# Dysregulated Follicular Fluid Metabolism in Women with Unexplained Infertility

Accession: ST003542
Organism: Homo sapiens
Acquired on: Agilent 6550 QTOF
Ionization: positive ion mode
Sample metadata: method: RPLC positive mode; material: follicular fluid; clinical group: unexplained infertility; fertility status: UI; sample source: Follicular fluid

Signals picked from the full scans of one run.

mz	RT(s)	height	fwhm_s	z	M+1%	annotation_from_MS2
121.0989	325	2.0e4	26	-	-
243.1798	328	8.1e5	16	2	28
344.2234	328	2.4e5	13	1	14
349.1785	328	2.0e5	13	1	13
327.1968	328	1.3e5	13	1	18
302.1918	328	8.9e4	19	-	-
123.1145	328	3.5e4	37	1	11
102.0897	328	3.4e4	19	-	-
372.2532	328	2.5e4	16	-	-
424.2997	328	2.4e4	16	1	27
485.3530	332	9.2e5	16	1	28	C26H49N2O6+
521.3291	332	4.0e5	16	1	25
333.1837	332	7.7e4	16	-	-
328.2270	332	2.2e4	22	-	-
238.0963	335	5.7e6	16	1	12
125.0135	335	1.0e6	16	1	6
207.0542	335	3.9e5	16	1	11
220.0856	335	3.0e5	16	1	12
179.0597	335	1.4e5	16	1	11	C11H12Cl+
624.2646	335	9.1e4	16	1	35
128.0596	335	6.8e4	19	-	-
260.1818	335	5.6e4	16	1	15
165.0076	335	4.9e4	16	1	9
115.0521	335	4.8e4	23	-	-
152.0234	335	4.5e4	16	1	16
163.0281	335	4.1e4	16	1	11
311.2001	335	3.3e4	16	-	-
300.2127	335	3.1e4	20	1	22
165.0434	335	3.0e4	16	-	-
189.0431	335	3.0e4	19	1	12
153.0673	335	2.8e4	19	-	-
347.1641	335	2.5e4	16	1	19
460.2481	337	4.3e4	20	1	23
311.1420	337	4.1e4	20	1	13
109.0994	337	3.9e4	25	1	10
257.1347	337	2.5e4	20	1	16
137.0935	337	2.0e4	28	1	18
169.1193	337	1.9e4	25	-	-
340.2553	341	5.2e5	13	1	19
310.1969	341	7.8e4	22	-	-
362.2363	341	6.9e4	15	1	21
385.3118	341	3.2e4	15	1	22
322.2437	341	2.9e4	15	1	19
334.2166	341	2.8e4	22	-	-
363.1946	341	2.5e4	22	1	18
248.2183	343	2.6e5	15	1	12
334.1734	343	9.1e4	13	1	18
106.0841	343	7.5e4	19	-	-
347.2015	343	4.1e4	15	-	-
358.2374	343	2.7e4	15	1	19
326.2485	343	2.7e4	15	-	-
286.2126	348	1.5e6	19	1	19
331.2051	348	1.3e6	15	1	15
309.2230	348	3.8e5	15	1	15
117.0889	348	1.4e5	431	-	-
585.3670	348	6.1e4	22	1	31
360.2329	348	5.3e4	25	1	24
218.1501	348	4.1e4	19	1	15
354.2796	348	4.0e4	15	1	19
293.1866	348	3.5e4	26	2	33
175.1302	348	2.0e4	15	-	-
361.1787	348	1.8e4	16	1	20
387.1755	350	1.3e6	31	1	22
388.2497	350	4.6e5	13	1	17
105.0682	350	3.6e5	31	1	7
404.2016	350	2.4e5	29	1	22	C22H30NO6+
393.2042	350	2.0e5	13	1	15
371.2226	350	1.3e5	13	1	20
409.1567	350	9.9e4	31	1	24
121.0627	350	4.2e4	34	1	10
416.2791	350	3.9e4	13	-	-
267.1185	350	3.7e4	31	1	17
329.1891	350	2.2e4	13	1	22
184.1664	350	2.1e4	19	-	-
281.0977	350	2.0e4	31	1	15
432.2330	353	1.4e6	29	1	24	C24H34NO6+
418.2167	353	1.0e5	29	1	25
311.1814	353	4.7e4	31	-	-
372.2530	353	3.5e4	20	1	21
377.2088	353	3.0e4	20	1	18
122.0943	353	2.7e4	20	-	-
218.2078	356	6.8e4	26	1	14
209.1139	356	2.9e4	29	1	16
177.0856	356	2.1e4	21	-	-
359.1986	356	2.0e4	18	1	20
195.0986	356	2.0e4	60	-	-
130.1570	359	1.1e6	13	1	8
323.1421	359	7.3e4	22	1	20
269.1342	359	5.1e4	22	1	14
107.0838	359	3.0e4	24	-	-
241.1396	359	3.0e4	24	1	17
163.0722	359	2.7e4	24	1	10
391.2244	359	2.6e4	16	1	21
181.1193	359	2.4e4	24	1	14
301.1603	359	2.2e4	24	-	-
338.2273	359	2.0e4	22	1	34
430.2384	364	4.1e5	16	1	21
346.2173	364	8.5e4	25	-	-
225.0872	364	6.7e4	29	1	16
483.2997	364	2.7e4	22	1	28
173.0715	364	2.5e4	18	-	-
386.2695	364	2.1e4	16	-	-
197.0932	364	1.9e4	29	1	20
288.2131	366	3.9e5	19	-	-
265.1920	366	9.8e4	15	2	30
529.3777	366	5.4e4	19	1	29	C28H53N2O7+
347.2166	366	5.3e4	40	-	-
358.2503	366	5.1e4	18	1	17
315.1996	366	4.0e4	22	2	35
302.2274	366	2.6e4	25	1	22
312.2115	366	2.5e4	38	-	-
432.2746	369	6.3e5	13	1	18
437.2301	369	1.7e5	11	1	18
415.2481	369	1.1e5	11	-	-
460.3045	369	5.2e4	11	-	-
416.2787	369	3.4e4	18	1	22
516.2947	369	2.0e4	15	1	37
421.2348	369	1.8e4	15	-	-
314.2286	372	7.4e5	25	1	17
389.2465	372	7.3e5	15	1	18
367.2643	372	3.5e5	15	1	16
384.2901	372	2.2e5	18	1	18
491.2509	372	8.6e4	20	1	29
412.3209	372	3.0e4	15	1	21
112.1104	375	2.7e5	15	1	8
246.2391	375	2.2e5	28	1	14
448.2267	379	4.2e4	28	1	33
283.1134	379	3.9e4	35	1	15
235.1293	379	3.2e4	24	1	18
430.2941	379	2.5e4	18	1	20
543.0299	379	2.1e4	18	1	25
555.3565	379	2.1e4	21	1	31
278.1814	379	1.9e4	25	2	30
158.1514	381	4.3e5	22	1	9
453.3379	381	3.7e5	13	1	24	C24H45N4O4+
279.0897	381	3.4e5	22	1	17
599.3834	381	3.0e5	22	1	29
300.1953	381	1.4e5	22	2	33
475.3192	381	1.2e5	13	-	-
635.3587	381	5.0e4	18	1	34
425.1505	381	4.0e4	33	1	22
498.3944	381	3.1e4	13	-	-
493.2639	381	1.8e4	28	-	-
273.1806	381	1.8e4	22	1	23
402.2655	384	8.1e4	15	1	16
271.0745	384	3.5e4	25	1	16
331.2225	387	4.0e6	31	1	21
476.3017	387	5.1e5	10	1	20
333.2350	387	2.1e5	25	1	16
384.7669	387	1.3e5	21	2	47
481.2557	387	1.3e5	13	1	20
313.2115	387	8.1e4	31	-	-
459.2736	387	7.0e4	13	-	-
328.2433	387	5.8e4	18	1	19
504.3309	387	4.7e4	13	1	24
560.3201	387	3.0e4	15	1	26
295.2004	387	2.3e4	31	-	-
340.2441	390	4.2e4	28	1	20
271.2011	390	2.5e4	31	1	19
386.2833	390	1.8e4	51	-	-
325.2243	390	1.8e4	22	1	32
186.2183	390	1.8e4	22	-	-
316.2438	394	3.3e5	22	-	-
228.2285	394	1.5e5	24	1	15
289.2122	394	6.2e4	24	1	21
428.2795	394	4.5e4	16	-	-
287.1988	394	2.3e4	27	-	-
474.3188	394	2.2e4	18	-	-
463.2954	394	2.0e4	24	1	28
326.0803	397	6.8e4	22	1	18
272.1239	397	4.9e4	28	1	18
387.1867	399	1.7e5	31	1	18
447.2874	399	1.2e5	20	1	20
442.3313	399	1.1e5	20	1	21
425.3046	399	5.5e4	20	1	23
520.3265	403	4.1e5	13	1	22
525.2811	403	8.2e4	13	1	25
604.3456	403	4.3e4	13	1	28
503.2993	403	3.7e4	11	-	-
230.2440	403	3.4e4	43	1	15
548.3561	403	3.0e4	13	1	29
184.1663	403	3.0e4	19	-	-
350.1674	403	2.0e4	31	1	24
451.2449	403	1.9e4	13	-	-
274.2704	406	1.3e6	27	1	16
471.3000	406	7.4e4	27	-	-
288.1532	406	7.3e4	31	1	19
277.1757	406	2.2e4	37	-	-
342.2587	410	9.6e4	37	1	20
472.3029	410	7.0e4	19	1	19
566.4195	410	4.4e4	12	1	33
474.2782	410	4.0e4	41	1	32
107.0837	410	2.4e4	45	-	-
588.4011	410	2.3e4	12	1	33
290.2640	410	1.9e4	35	1	19
460.2639	412	4.3e6	41	1	27
415.2065	412	4.3e6	37	1	24
119.0837	412	9.6e5	37	1	9
446.2480	412	2.5e5	41	1	26
281.1338	412	7.8e4	37	1	17
